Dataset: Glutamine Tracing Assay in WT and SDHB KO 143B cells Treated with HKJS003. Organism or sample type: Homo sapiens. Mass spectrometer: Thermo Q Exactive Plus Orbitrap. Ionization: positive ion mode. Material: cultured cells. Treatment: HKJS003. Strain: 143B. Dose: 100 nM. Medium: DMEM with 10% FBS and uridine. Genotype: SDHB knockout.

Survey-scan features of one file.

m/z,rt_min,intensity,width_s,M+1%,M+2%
152.074,8.72,6.9e6,8,-,-
151.071,8.72,6.7e6,11,-,-
84.045,8.72,6.2e6,11,7,27
107.066,8.72,5.9e6,11,-,-
176.093,8.72,4.1e6,11,-,-
152.068,8.72,4.0e6,11,-,-
133.060,8.72,2.6e6,7,-,-
103.052,8.72,1.2e6,11,-,-
87.055,8.72,1.1e6,11,-,-
89.042,8.72,8.9e5,11,-,-
171.076,8.72,7.6e5,11,-,-
262.051,8.75,6.9e6,30,4,4
131.047,8.75,6.3e6,11,7,8
130.159,8.75,5.6e6,40,-,-
85.042,8.75,3.6e6,11,9,-
134.063,8.75,2.1e6,13,-,-
132.102,8.75,2.0e6,30,-,-
402.135,8.75,1.6e6,8,-,-
400.142,8.75,1.4e6,14,-,-
134.057,8.75,1.3e6,13,-,-
87.049,8.75,1.1e6,11,-,-
113.071,8.75,1.1e6,16,-,-
136.051,8.75,8.2e5,11,-,-
176.103,8.77,1.6e7,14,7,-
159.077,8.77,1.5e7,14,6,-
115.123,8.77,8.0e5,30,-,-
222.029,8.77,7.5e5,20,-,-
184.065,8.79,4.9e6,16,-,-
206.055,8.82,4.3e6,20,5,-
184.080,8.82,3.9e6,16,-,-
104.107,8.82,2.1e6,8,-,-
184.063,8.82,2.0e6,20,-,-
395.161,8.82,1.1e6,23,-,-
582.211,8.82,7.0e5,10,28,-
86.097,8.84,3.3e6,10,6,-
185.071,8.84,2.4e6,18,9,-
98.985,8.84,1.0e6,13,-,-
166.026,8.84,7.8e5,16,-,-
184.073,8.86,7.4e8,17,6,1
367.139,8.86,1.4e8,16,11,2
550.206,8.89,7.8e6,10,18,4
125.000,8.89,2.8e6,18,-,-
162.076,8.89,1.4e6,13,-,-
75.100,8.89,1.2e6,85,-,-
572.188,8.89,7.6e5,13,-,-
183.993,8.91,6.9e5,17,-,-
733.272,8.91,6.6e5,7,-,-
140.011,8.91,6.6e5,17,-,-
389.121,8.93,1.9e6,16,-,-
184.057,8.93,1.4e6,16,-,-
427.106,8.96,3.0e6,18,-,-
154.075,9.05,1.4e6,10,-,-
118.087,9.08,6.6e6,13,-,-
130.159,9.08,4.7e6,6,-,-
428.037,9.08,8.5e5,11,-,-
395.109,9.10,1.5e6,10,10,-
184.066,9.10,1.1e6,16,-,-
212.043,9.12,1.5e7,11,5,1
89.055,9.12,1.3e6,6,-,-
608.089,9.15,4.1e6,13,62,19
113.108,9.15,2.6e6,19,-,-
72.081,9.15,1.2e6,7,-,-
405.009,9.15,8.7e5,13,-,-
118.087,9.17,7.6e6,100,-,-
130.159,9.17,5.1e6,174,-,-
204.087,9.17,3.1e6,11,8,4
139.123,9.17,1.8e6,20,-,-
138.055,9.17,1.6e6,9,7,4
611.093,9.17,9.3e5,13,23,9
111.092,9.17,8.9e5,14,-,-
139.052,9.17,7.9e5,10,9,-
207.091,9.17,6.9e5,11,-,-
88.076,9.20,3.8e6,32,-,-
114.067,9.20,1.9e6,11,6,-
205.084,9.20,1.5e6,11,8,-
187.073,9.20,7.7e5,13,8,-
245.113,9.20,6.9e5,14,-,-
74.097,9.22,2.2e7,14,4,-
72.081,9.22,1.3e6,30,-,-
115.123,9.22,7.8e5,23,-,-
123.041,9.24,8.0e5,31,-,-
104.107,9.27,7.8e6,7,-,-
114.067,9.27,1.3e6,27,-,-
89.055,9.27,1.2e6,17,-,-
132.102,9.29,1.4e6,122,-,-
110.072,9.29,9.3e5,9,-,-
74.097,9.34,1.9e7,6,-,-
104.107,9.34,1.6e7,4,-,-
113.108,9.36,2.3e6,9,-,-
277.139,9.39,6.1e6,12,12,2
282.156,9.39,3.1e6,12,6,-
110.072,9.39,1.5e6,7,6,-
123.041,9.39,9.5e5,17,6,-
156.077,9.41,5.8e6,13,8,-
146.165,9.41,1.3e6,9,9,-
299.121,9.41,8.0e5,10,15,-
232.141,9.44,1.2e6,7,9,15
74.097,9.48,2.0e7,14,-,-
105.111,9.48,1.3e6,20,-,-
90.092,9.51,7.3e5,33,-,-
89.055,9.56,8.6e5,9,-,-
114.092,9.56,6.7e5,6,-,-
111.092,9.60,8.0e5,16,-,-
88.076,9.63,3.6e6,11,-,-
113.108,9.63,2.5e6,16,-,-
335.074,9.63,8.3e5,13,11,-
144.982,9.63,6.7e5,36,5,50
223.075,9.68,9.1e6,13,7,5
74.097,9.70,2.0e7,16,-,-
114.092,9.72,6.8e5,33,-,-
86.097,9.75,7.2e5,19,-,-
88.076,9.77,3.8e6,13,-,-
74.097,9.80,2.0e7,6,-,-
113.108,9.80,2.5e6,14,-,-
315.130,9.80,2.0e6,12,-,-
316.127,9.80,1.2e6,12,7,-
115.123,9.80,7.6e5,59,-,-
139.123,9.89,1.4e6,25,-,-
265.112,9.94,1.9e6,45,12,4
136.064,9.94,1.9e6,57,-,-
529.970,9.94,7.2e5,14,33,33
508.003,9.96,5.8e6,14,17,13
186.016,9.96,8.2e5,12,-,-
510.994,9.96,7.7e5,14,-,-
122.072,9.96,6.5e5,49,-,-
405.009,9.99,3.5e6,13,10,3
584.089,9.99,1.8e6,12,19,5
422.036,9.99,1.4e6,13,11,3
123.041,9.99,7.3e5,29,-,-
113.108,10.01,2.3e6,32,-,-
74.097,10.04,2.1e7,14,-,-
100.113,10.06,7.2e5,20,-,-
88.076,10.11,3.6e6,12,-,-
74.097,10.21,2.0e7,15,-,-
88.076,10.23,3.9e6,10,-,-
283.019,10.23,1.1e6,13,8,-
127.039,10.23,1.0e6,9,8,-
225.016,10.23,7.8e5,12,9,-
306.095,10.23,7.3e5,13,6,-
305.098,10.25,1.9e6,12,9,2
350.156,10.25,1.9e6,12,13,3
148.061,10.25,6.9e5,13,6,-
90.092,10.28,6.5e5,19,-,-
139.123,10.33,1.3e6,25,-,-
72.081,10.33,9.9e5,6,-,-
90.092,10.37,6.9e5,10,-,-
74.097,10.50,2.1e7,13,-,-
113.108,10.52,2.2e6,19,-,-
203.150,10.52,1.9e6,17,9,-
72.081,10.52,1.1e6,13,-,-
242.642,10.57,1.0e6,16,24,-
74.097,10.59,1.9e7,6,-,-
115.123,10.62,7.1e5,25,-,-
74.097,10.64,2.0e7,16,-,-
139.123,10.64,1.3e6,17,-,-
72.081,10.67,1.0e6,13,-,-
111.092,10.67,6.9e5,19,-,-
90.092,10.67,6.7e5,7,-,-
618.177,10.79,1.8e6,13,-,-
619.174,10.79,1.7e6,13,42,10
624.190,10.79,1.5e6,13,46,15
613.160,10.79,6.9e5,13,55,23
623.193,10.81,1.2e6,13,-,-
118.087,10.86,6.4e6,7,-,-
113.108,10.86,2.0e6,7,-,-
249.072,10.88,6.5e5,12,10,-
158.154,10.91,1.6e6,246,-,-
113.108,10.96,2.1e6,10,-,-
484.976,10.96,2.0e6,13,11,4
502.003,10.96,1.3e6,15,10,4
111.092,10.96,6.9e5,78,-,-
139.123,10.98,1.1e6,19,-,-
74.097,11.10,2.0e7,6,-,-
72.081,11.13,9.2e5,10,-,-
115.123,11.13,6.8e5,7,-,-
74.097,11.15,2.0e7,7,-,-
115.123,11.22,6.7e5,16,-,-
113.108,11.25,2.1e6,13,-,-
139.123,11.25,1.1e6,13,-,-
132.102,11.25,9.6e5,57,-,-
189.160,11.27,2.3e6,16,10,-
74.097,11.32,2.2e7,13,-,-
88.076,11.32,4.2e6,16,-,-
90.092,11.37,7.3e5,17,-,-
116.071,11.39,3.0e6,19,6,-
133.097,11.39,2.7e6,15,6,-
115.087,11.39,7.9e5,19,6,-
90.092,11.56,7.1e5,12,-,-
113.108,11.59,2.1e6,22,-,-
139.123,11.59,1.1e6,15,-,-
100.113,11.61,6.7e5,17,-,-
369.250,11.64,6.5e5,20,19,-
72.081,11.68,1.0e6,10,-,-
115.123,11.68,7.0e5,38,-,-
161.129,11.71,1.6e6,20,8,-
139.123,11.71,1.1e6,26,-,-
377.052,11.71,7.8e5,49,-,-
144.102,11.71,6.8e5,19,8,-
113.108,11.73,2.0e6,7,-,-
72.081,11.76,9.9e5,17,-,-
